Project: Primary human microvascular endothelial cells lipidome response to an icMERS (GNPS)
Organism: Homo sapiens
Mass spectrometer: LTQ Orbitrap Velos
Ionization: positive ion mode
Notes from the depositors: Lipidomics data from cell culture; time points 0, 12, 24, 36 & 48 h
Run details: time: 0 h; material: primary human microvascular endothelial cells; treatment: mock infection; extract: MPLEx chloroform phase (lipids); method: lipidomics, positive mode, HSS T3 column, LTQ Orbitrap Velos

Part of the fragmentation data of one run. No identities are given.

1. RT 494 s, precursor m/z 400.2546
m/z 300.1368(100) / 299.1816(61) / 199.0378(17) / 200.0586(8) / 382.2601(2).

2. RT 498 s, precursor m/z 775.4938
m/z 399.2456(100) / 398.2417(60) / 400.2480(58) / 382.2106(5) / 473.5201(5) / 582.9995(4) / 245.8377(4) / 140.9200(4) / 362.4464(4) / 174.1660(4) / 261.1529(4) / 193.1174(4).

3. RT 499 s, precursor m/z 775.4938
m/z 399.2597(100) / 400.2899(67) / 398.2624(49) / 745.8102(4) / 757.5917(3) / 717.2825(3) / 426.2731(2) / 673.4089(2) / 336.4059(2) / 732.1820(2) / 701.6605(2) / 743.6096(2).

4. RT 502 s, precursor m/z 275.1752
m/z 257.1934(100) / 219.0737(80) / 153.0493(51) / 229.2165(30) / 247.1737(22) / 149.1303(20) / 217.2409(18) / 233.1724(18) / 258.2028(15) / 215.1994(13) / 191.1391(11) / 135.0839(10) / 169.0453(10) / 231.2058(8) / 177.1783(7) / 203.2025(7) / 201.1099(7) / 205.1826(6) / 163.1200(4) / 189.1803(4) / 239.2982(4) / 109.1322(4) / 179.1954(3) / 121.0207(3) / 171.0749(3) / 199.2021(3) / 105.0903(3) / 175.1866(3).

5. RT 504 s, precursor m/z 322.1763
m/z 304.2447(100) / 305.2082(75) / 266.1822(34) / 303.2742(20) / 251.2430(14) / 277.2801(11) / 236.1581(11) / 252.1955(9) / 286.2655(8) / 264.2896(8) / 220.2420(7) / 276.3063(7) / 248.2576(7) / 263.1775(7) / 238.2027(7) / 246.2847(5) / 287.3111(5) / 285.3361(5) / 247.2058(5) / 123.1245(5) / 265.2645(4) / 219.0533(4) / 235.2675(4) / 290.2706(4) / 234.1672(4) / 280.2200(4) / 210.1768(3) / 259.2260(3).

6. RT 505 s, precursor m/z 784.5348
m/z 754.9603(100) / 767.5310(73) / 393.3313(59) / 749.4725(41) / 392.3463(35) / 697.5260(30) / 409.4086(30) / 766.4349(21) / 628.5394(20) / 537.5204(18) / 726.4488(16) / 599.5115(16) / 179.0851(15) / 665.5204(15) / 607.1947(14) / 199.1869(13) / 724.3620(12) / 208.0230(11) / 711.5463(11) / 723.1897(11) / 678.8011(10) / 733.0983(10) / 645.5066(10) / 729.5572(9) / 740.4332(9) / 758.0860(9) / 731.4867(8) / 524.3092(7).

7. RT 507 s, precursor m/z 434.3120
m/z 376.3139(100) / 416.3620(97) / 417.2750(62) / 334.8237(33) / 350.3152(20) / 389.3348(17) / 202.0774(16) / 399.2840(13) / 375.4571(10) / 371.3902(10) / 415.4430(10) / 284.3111(9) / 426.0509(8) / 304.2691(8) / 392.3704(8) / 388.4051(8) / 102.1422(8) / 271.2031(7) / 374.4240(6) / 227.2300(6) / 141.1024(6) / 127.1175(6) / 165.0682(6) / 208.9297(6) / 402.3029(6) / 123.0691(5) / 329.2216(5) / 377.3511(5).

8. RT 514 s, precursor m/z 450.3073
m/z 392.2767(100) / 433.3365(28) / 432.3749(14) / 376.3173(10) / 377.3593(9) / 405.3176(5) / 441.2260(4) / 431.4388(3) / 391.4329(3) / 415.2685(3) / 390.3059(2).

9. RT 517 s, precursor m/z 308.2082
m/z 207.1056(100) / 224.1465(46) / 291.2021(29) / 290.2047(24) / 225.1508(7) / 252.2480(4) / 272.3186(2).

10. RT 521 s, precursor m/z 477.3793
m/z 209.0897(100) / 102.0924(97) / 459.3937(26) / 460.2552(23) / 364.2536(14) / 390.3067(13) / 468.4668(13) / 376.2881(12) / 439.3603(12) / 191.2071(9) / 419.3657(7) / 421.1147(7) / 309.1824(7) / 250.1370(6) / 192.1678(6) / 365.3089(6) / 135.1285(6) / 377.2849(5) / 441.2309(5) / 442.3186(5) / 417.2836(4) / 389.6874(4) / 431.2196(4) / 432.2542(3) / 458.4368(2) / 445.3864(2) / 401.3694(2) / 337.2551(2).

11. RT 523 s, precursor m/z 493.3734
m/z 392.2837(100) / 102.1142(61) / 475.3611(37) / 484.7683(32) / 476.3414(20) / 448.2459(11) / 435.3838(10) / 381.2628(8) / 433.3687(8) / 325.2324(6) / 417.4292(5) / 405.3698(5) / 447.3138(5) / 374.3452(4) / 375.2245(4) / 485.4819(4) / 415.1959(3) / 209.0940(3) / 391.3523(3) / 459.4428(3) / 380.2815(3) / 474.5155(3) / 379.2698(3) / 349.2072(3) / 377.3337(3) / 253.1916(3) / 273.3093(3) / 279.3051(3).

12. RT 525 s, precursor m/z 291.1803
m/z 235.0269(100) / 273.1709(55) / 179.0611(32) / 221.1992(21) / 169.1158(16) / 149.0731(11) / 245.1662(8) / 151.0685(7) / 217.1456(5) / 255.2257(5) / 177.1259(4) / 123.0583(4) / 263.2213(4) / 249.1181(4) / 173.1444(4) / 141.0841(4) / 189.1877(4) / 207.1328(4) / 231.2767(4) / 163.2109(3) / 203.0545(3) / 274.2090(3) / 233.1714(3) / 191.2326(2) / 215.1518(2) / 135.1347(2) / 109.1477(2) / 205.2020(2).

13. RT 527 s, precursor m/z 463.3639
m/z 376.2781(100) / 445.3303(21) / 446.2043(15) / 418.3793(8) / 405.3654(7) / 407.1955(6) / 377.4085(4) / 375.3745(4) / 403.4709(4) / 417.2563(4) / 387.3604(3) / 444.4363(3) / 454.9588(3) / 389.1083(3) / 350.3209(3).

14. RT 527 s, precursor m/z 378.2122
m/z 360.3682(100) / 266.2410(48) / 294.2267(38) / 308.3018(32) / 361.2497(26) / 359.3301(24) / 99.1256(20) / 333.3543(18) / 248.2026(16) / 303.2712(15) / 141.1773(12) / 302.2083(11) / 115.1215(11) / 295.2340(11) / 111.0972(10) / 276.2975(10) / 113.0924(9) / 137.1197(9) / 363.3860(9) / 139.1314(8) / 280.2532(8) / 251.2199(8) / 157.0740(7) / 292.2422(7) / 305.1529(7) / 101.1306(6) / 125.1547(6) / 342.1572(6).

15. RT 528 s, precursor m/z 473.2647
m/z 464.8436(100) / 408.9032(20) / 455.2296(19) / 456.2553(11) / 415.2585(7) / 283.2327(6) / 417.3618(6) / 399.4749(5) / 360.3062(5) / 413.3113(5) / 361.2912(5) / 387.3552(4) / 437.2981(4) / 427.3171(3) / 371.1356(3) / 255.1791(3) / 429.3197(3) / 411.2924(3) / 281.2234(2) / 329.0878(2) / 428.4260(2).

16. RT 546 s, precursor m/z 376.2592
m/z 293.2419(100) / 358.2585(72) / 302.1776(57) / 359.3174(22) / 209.1927(7) / 292.2906(7) / 294.3036(7) / 318.2415(6) / 320.2568(4) / 367.8522(4) / 341.3743(4) / 340.2213(4) / 331.2921(4) / 302.9799(3) / 274.1757(3) / 113.0417(3) / 275.3167(3) / 332.3322(3) / 348.3300(3) / 125.0742(3) / 173.1766(2) / 153.1764(2) / 123.0713(2).

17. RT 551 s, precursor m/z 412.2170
m/z 412.2215(100) / 394.2266(21) / 395.2686(21) / 393.1850(11) / 338.1680(10) / 329.1771(9) / 328.1864(7) / 356.2735(6) / 367.3268(6) / 377.2383(5) / 337.2485(4) / 355.3531(3) / 351.2412(3) / 376.4106(2) / 352.3173(2) / 327.2088(2) / 330.2021(2) / 349.3485(2) / 279.0865(2) / 295.1664(2) / 311.1234(1) / 364.2644(1) / 326.0378(1) / 296.2560(1) / 396.6784(1) / 239.1157(1) / 374.3651(1) / 375.3700(1).

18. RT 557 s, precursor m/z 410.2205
m/z 393.2569(100) / 394.3786(33) / 392.3329(28) / 351.2705(21) / 327.2635(21) / 336.3289(17) / 323.3921(16) / 279.2649(14) / 375.3728(11) / 295.1596(11) / 365.1757(10) / 379.3084(9) / 329.1797(7) / 337.3222(7) / 309.2258(7) / 289.1448(7) / 353.2566(7) / 374.3706(7) / 326.2788(7) / 338.3141(6) / 341.2223(5) / 297.2950(5) / 223.1404(5) / 293.3298(5) / 181.1084(5) / 209.1483(5) / 366.3888(4) / 211.1900(4).

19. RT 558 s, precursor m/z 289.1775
m/z 271.1728(100) / 233.1523(28) / 243.1667(24) / 167.1362(23) / 149.0695(20) / 231.1494(16) / 261.1889(15) / 219.1180(13) / 205.2026(9) / 229.1793(9) / 215.1577(8) / 227.2881(8) / 189.2024(8) / 187.2413(7) / 203.2525(7) / 272.1748(7) / 135.0784(7) / 253.2028(6) / 151.1284(6) / 201.2396(5) / 247.2131(5) / 245.2765(5) / 175.2171(4) / 123.1512(4) / 217.2327(3) / 221.2640(3) / 161.1868(3) / 165.1799(3).

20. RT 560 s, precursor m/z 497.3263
m/z 479.2752(100) / 480.2477(51) / 437.3536(44) / 488.5891(31) / 365.2984(31) / 467.2984(31) / 439.4388(24) / 410.3096(21) / 489.4438(21) / 423.2986(17) / 452.3585(17) / 454.9205(16) / 409.4916(16) / 381.2688(15) / 395.1465(15) / 309.2292(14) / 307.3549(14) / 255.1903(14) / 465.3758(13) / 367.1951(12) / 279.2266(12) / 461.2507(11) / 293.2579(10) / 438.7642(10) / 297.2151(10) / 451.3938(10) / 453.3146(9) / 291.2507(8).

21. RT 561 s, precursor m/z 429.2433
m/z 420.8242(100) / 412.2058(65) / 317.1774(29) / 316.1876(23) / 384.2599(19) / 411.2859(16) / 364.8198(14) / 383.2842(12) / 271.2099(11) / 341.0865(10) / 373.2056(7) / 371.3083(6) / 315.2078(5) / 272.1321(5) / 369.2611(4) / 355.1588(4) / 397.2724(4) / 239.1922(4) / 353.2168(4) / 327.2418(3) / 313.1587(3) / 393.3684(3) / 394.2327(3) / 139.1328(3) / 297.2542(2) / 253.2585(2) / 323.3813(2) / 385.2610(2).

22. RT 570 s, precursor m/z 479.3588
m/z 392.2545(100) / 308.1970(70) / 423.1338(54) / 374.2441(42) / 193.0627(30) / 163.0521(16) / 179.0465(15) / 161.0372(4) / 102.1278(4) / 165.0651(3) / 306.8921(3) / 248.0024(3) / 112.8873(3) / 151.1766(3) / 255.9800(3) / 465.8976(3) / 393.8507(3) / 93.0710(3) / 101.0699(2).

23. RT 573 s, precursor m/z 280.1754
m/z 263.2082(100) / 245.2605(26) / 264.1017(23) / 146.0468(14) / 145.0532(14) / 223.1557(11) / 207.1153(11) / 123.0978(11) / 151.0399(10) / 89.0396(10) / 221.1516(8) / 239.1516(7) / 205.2519(7) / 225.1345(6) / 235.2723(6) / 165.1597(6) / 137.0682(5) / 197.0875(5) / 109.0782(5) / 179.2222(5) / 151.9708(4) / 208.1320(4) / 193.1804(4) / 183.2358(4) / 189.1576(4) / 211.1939(4) / 169.0995(3) / 90.1251(3).

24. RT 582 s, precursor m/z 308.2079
m/z 207.0790(100) / 224.1521(45) / 291.1895(26) / 290.2057(21) / 225.1215(10).

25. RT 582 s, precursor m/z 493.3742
m/z 102.1276(100).

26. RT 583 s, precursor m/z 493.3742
m/z 392.2456(100) / 102.1257(83) / 475.3856(38) / 484.7923(34) / 476.3860(21) / 433.4321(9) / 435.3029(7) / 448.2903(6) / 405.3414(6) / 457.3852(5) / 380.3508(5) / 393.2417(4) / 419.2721(4) / 375.2307(4) / 447.4110(4) / 431.3527(3) / 363.3171(3) / 377.4241(3) / 417.4181(3) / 381.3087(3) / 374.4451(3) / 415.0982(2) / 135.0754(2) / 303.3324(2) / 327.3150(2) / 335.4094(2) / 209.1382(2).

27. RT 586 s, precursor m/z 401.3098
m/z 199.0732(100) / 201.0779(91) / 200.0768(83) / 301.1673(44) / 383.3312(31) / 300.1645(24) / 119.0491(23) / 143.0105(21) / 299.1639(16) / 149.0596(16) / 101.0957(15) / 365.3224(12) / 341.2347(11) / 145.0130(7) / 269.1255(7) / 238.8891(6) / 138.1281(6) / 343.2225(6) / 245.1000(6) / 184.9000(5) / 386.2844(5) / 290.8860(5) / 91.9423(5) / 101.0818(5).

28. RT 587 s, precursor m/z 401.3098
m/z 384.3318(100) / 301.1737(30) / 300.2188(15) / 383.3163(14) / 299.1728(7) / 201.1885(4) / 199.2046(3) / 345.3071(2) / 265.2006(2).

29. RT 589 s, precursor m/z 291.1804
m/z 235.1068(100) / 273.1938(68) / 179.0682(27) / 221.2019(19) / 169.1240(17) / 149.0908(7) / 245.2168(7) / 123.1362(5) / 207.2061(5) / 249.1905(5) / 109.1408(4) / 231.2070(3) / 191.1176(3) / 255.2673(3) / 263.2159(3) / 135.1535(3) / 117.1008(3) / 163.2002(3) / 193.2044(2) / 189.2195(2).

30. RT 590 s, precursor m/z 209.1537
m/z 191.1606(100) / 153.1017(25) / 121.0545(24) / 167.0085(21) / 149.0940(18) / 139.0876(14) / 125.0008(14) / 181.0972(12) / 123.1062(11) / 109.0797(8) / 95.1130(5) / 71.0656(3) / 107.1304(3) / 190.2048(2).

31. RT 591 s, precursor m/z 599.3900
m/z 298.1626(100) / 385.2537(62) / 216.1541(30) / 416.2123(27) / 467.3506(26) / 302.2844(16) / 599.3937(12) / 184.2067(12) / 581.4507(10) / 499.4095(9) / 582.2927(8) / 590.6935(7) / 564.3882(5) / 523.4382(5) / 541.4027(4) / 563.2779(4) / 299.3031(3) / 411.1819(3) / 468.3529(3) / 569.4688(3) / 295.2574(3) / 469.2735(3) / 386.1740(3) / 311.1463(3) / 459.4061(2) / 536.4685(2) / 538.4016(2) / 202.1164(2).

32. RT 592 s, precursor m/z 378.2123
m/z 266.1841(100) / 360.3114(71) / 361.2639(31) / 294.1656(25) / 333.3053(21) / 359.3700(12) / 99.1085(11) / 332.3416(10) / 318.2447(10) / 123.1250(9) / 276.2324(9) / 97.1347(9) / 303.2829(9) / 320.3377(9) / 304.1746(7) / 277.2560(7) / 140.8853(6) / 295.1462(6) / 346.2832(6) / 113.1406(6) / 293.1686(5) / 315.2773(5) / 322.3919(4) / 251.2001(4) / 210.2530(4) / 290.2416(4) / 114.1137(4) / 343.4125(4).

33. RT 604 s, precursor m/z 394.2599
m/z 310.2031(100) / 394.2616(86) / 376.2501(77) / 309.2007(47) / 308.1971(17) / 374.2450(4) / 282.2023(3).

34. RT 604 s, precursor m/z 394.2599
m/z 376.2737(100) / 375.3654(38) / 310.2541(11) / 309.2786(9) / 374.3471(6) / 376.9521(4) / 308.3795(3).

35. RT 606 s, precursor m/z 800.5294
m/z 783.7334(100) / 782.9738(49) / 791.6064(34) / 765.5677(33) / 227.2311(30) / 742.3114(15) / 615.6738(14) / 754.8173(13) / 770.1048(12) / 255.2588(12) / 792.3449(11) / 409.2646(11) / 747.9581(10) / 616.4992(10) / 771.0024(9) / 790.9214(8) / 768.6623(8) / 740.5400(7) / 361.3169(7) / 701.2023(7) / 670.6041(7) / 777.7760(6) / 443.0729(6) / 501.5029(6) / 702.7500(6) / 612.5929(6) / 610.4515(6) / 784.5448(6).

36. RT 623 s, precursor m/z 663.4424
m/z 646.4789(100) / 603.4518(84) / 607.4533(12) / 647.1642(3) / 551.4305(3) / 604.1770(2).

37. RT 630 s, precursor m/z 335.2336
m/z 317.2439(100) / 195.2043(36) / 303.3141(16) / 123.1051(15) / 233.2083(14) / 299.3284(10) / 177.1681(10) / 229.2645(9) / 133.0094(9) / 279.2830(9) / 265.1584(8) / 293.2877(8) / 89.0062(7) / 151.1597(7) / 275.1878(7) / 149.1274(7) / 307.2795(6) / 219.1449(6) / 137.1369(6) / 209.2575(5) / 207.2471(5) / 235.2602(5) / 277.2863(5) / 249.2662(4) / 281.3344(4) / 247.1523(4) / 213.1940(4) / 109.1320(4).

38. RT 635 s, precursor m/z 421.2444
m/z 376.2599(100) / 291.1946(56) / 375.2521(24) / 321.1442(17) / 146.9825(8) / 235.1199(7) / 281.2452(6) / 236.1268(5) / 253.1302(4) / 186.1371(4) / 337.1877(3) / 140.1437(3) / 221.0551(3) / 263.1136(2) / 149.0602(2) / 309.1911(2) / 123.1178(2).

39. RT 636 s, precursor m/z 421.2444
m/z 319.1820(100) / 337.1708(21) / 376.2723(16) / 375.2963(8) / 403.3638(5) / 320.1875(2).

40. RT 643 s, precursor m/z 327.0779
m/z 309.3268(100) / 205.1038(36) / 251.0677(27) / 291.2613(22) / 267.2557(19) / 149.0798(17) / 271.2261(16) / 285.3283(15) / 281.2996(12) / 253.3046(12) / 183.2101(11) / 197.1639(10) / 239.2741(9) / 225.2538(9) / 310.3338(8) / 257.2046(7) / 169.1959(7) / 269.2685(6) / 255.2603(6) / 299.2819(6) / 235.2141(6) / 221.1890(5) / 211.2478(5) / 207.1749(5) / 139.1131(5) / 209.1548(4) / 133.0704(4) / 177.1742(4).

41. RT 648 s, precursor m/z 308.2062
m/z 291.2068(100) / 290.1625(82) / 207.0649(63) / 224.1650(29) / 253.2021(18) / 252.1613(17) / 221.2686(13) / 273.2358(12) / 280.3103(12) / 276.1916(11) / 272.2288(11) / 266.2164(11) / 225.1727(10) / 277.3206(10) / 222.1734(9) / 124.1197(8) / 251.2487(6) / 244.2135(6) / 156.1407(6) / 248.1808(5) / 123.1591(5) / 137.1489(5) / 168.0781(5) / 220.1312(5) / 142.1145(5) / 126.1455(4) / 249.2935(4) / 263.1419(4).

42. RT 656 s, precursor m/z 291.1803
m/z 235.0547(100) / 273.1780(47) / 179.0717(29) / 169.1025(18) / 151.1298(10) / 221.2446(5) / 245.2425(4) / 149.1498(4) / 173.1575(3) / 217.2584(3) / 207.2538(3) / 247.1543(3) / 203.0728(2) / 193.1519(2) / 219.2277(2) / 231.2644(2) / 189.2387(2).

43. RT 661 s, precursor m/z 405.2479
m/z 303.1822(100) / 375.2522(54) / 170.1417(31) / 291.1947(8) / 321.1927(8) / 169.1339(8) / 219.1252(2).

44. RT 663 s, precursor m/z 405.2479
m/z 303.1859(100) / 375.2474(82) / 170.1758(11) / 387.3415(5) / 169.1564(3) / 375.9667(2).

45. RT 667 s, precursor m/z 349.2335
m/z 331.2714(100) / 279.1317(59) / 249.1523(42) / 303.2678(14) / 149.0658(13) / 313.2560(10) / 291.2868(9) / 195.1118(8) / 321.3399(7) / 151.1707(7) / 233.1797(7) / 243.2434(7) / 247.2132(7) / 123.1047(6) / 293.1794(6) / 332.2298(5) / 205.2060(5) / 235.2727(5) / 289.2639(5) / 199.2185(5) / 177.2253(5) / 251.1198(5) / 191.2375(4) / 179.1177(4) / 109.1195(4) / 223.2192(3) / 307.2765(3) / 221.1589(3).

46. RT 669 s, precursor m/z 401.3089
m/z 384.2903(100) / 301.1764(38) / 383.2796(17) / 300.1868(14) / 299.1541(8) / 201.1435(5) / 384.9555(4) / 199.1205(4) / 200.0568(3) / 341.2332(2) / 365.3836(2).

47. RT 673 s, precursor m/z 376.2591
m/z 358.3029(100) / 291.1820(81) / 293.2762(81) / 359.2272(76) / 292.2367(61) / 274.1653(60) / 302.3021(38) / 318.3101(27) / 275.3009(23) / 341.1588(20) / 259.1858(20) / 357.3528(19) / 317.2634(15) / 157.0640(14) / 319.2658(12) / 260.1613(11) / 306.2024(10) / 316.3026(10) / 97.0653(9) / 99.1191(9) / 303.2831(9) / 315.3374(9) / 313.2501(9) / 330.3712(8) / 230.7830(8) / 333.3182(8) / 209.2354(8) / 334.3647(8).

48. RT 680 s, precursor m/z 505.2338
m/z 487.4748(100) / 393.3745(55) / 488.4733(36) / 447.3017(36) / 227.1607(33) / 418.2823(22) / 486.4503(22) / 467.3975(21) / 445.3074(20) / 459.4214(18) / 449.2706(15) / 399.3394(13) / 431.4433(12) / 460.3200(12) / 429.3597(11) / 364.3772(11) / 469.3586(10) / 296.0049(10) / 383.2282(10) / 392.2375(9) / 433.2600(9) / 496.9840(9) / 470.5510(8) / 477.3409(8) / 263.1664(8) / 473.3068(7) / 177.1159(7) / 185.0564(7).

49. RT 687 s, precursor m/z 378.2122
m/z 360.2475(100) / 361.2797(28) / 304.2745(20) / 228.2645(17) / 294.2539(13) / 318.3624(13) / 115.1380(11) / 333.3662(10) / 303.2982(9) / 266.2124(9) / 346.2999(9) / 332.3117(7) / 157.1438(7) / 248.2671(7) / 320.3280(7) / 342.1092(6) / 123.0463(6) / 141.1306(4) / 209.1805(4) / 331.2193(4) / 101.1187(4) / 142.0980(4) / 348.3279(4) / 315.2965(4) / 277.3443(4) / 227.2562(4) / 139.0338(3) / 169.1314(3).

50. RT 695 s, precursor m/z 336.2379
m/z 318.3204(100) / 319.2752(37) / 280.3287(23) / 291.2334(17) / 290.3110(17) / 304.1632(15) / 266.3339(9) / 234.0830(9) / 278.1779(9) / 196.2191(8) / 292.2039(8) / 238.1680(7) / 294.3510(6) / 264.2638(6) / 252.1805(6) / 194.2295(5) / 151.1520(5) / 276.3029(5) / 224.1486(4) / 274.0782(4) / 220.2646(4) / 105.0851(4) / 119.1528(3) / 321.3922(3) / 279.3199(3) / 223.2385(3) / 124.1099(3) / 248.2364(3).

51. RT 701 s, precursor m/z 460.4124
m/z 348.2942(100) / 321.2784(27) / 140.1034(10) / 347.4017(9) / 443.3558(5) / 442.3890(3).
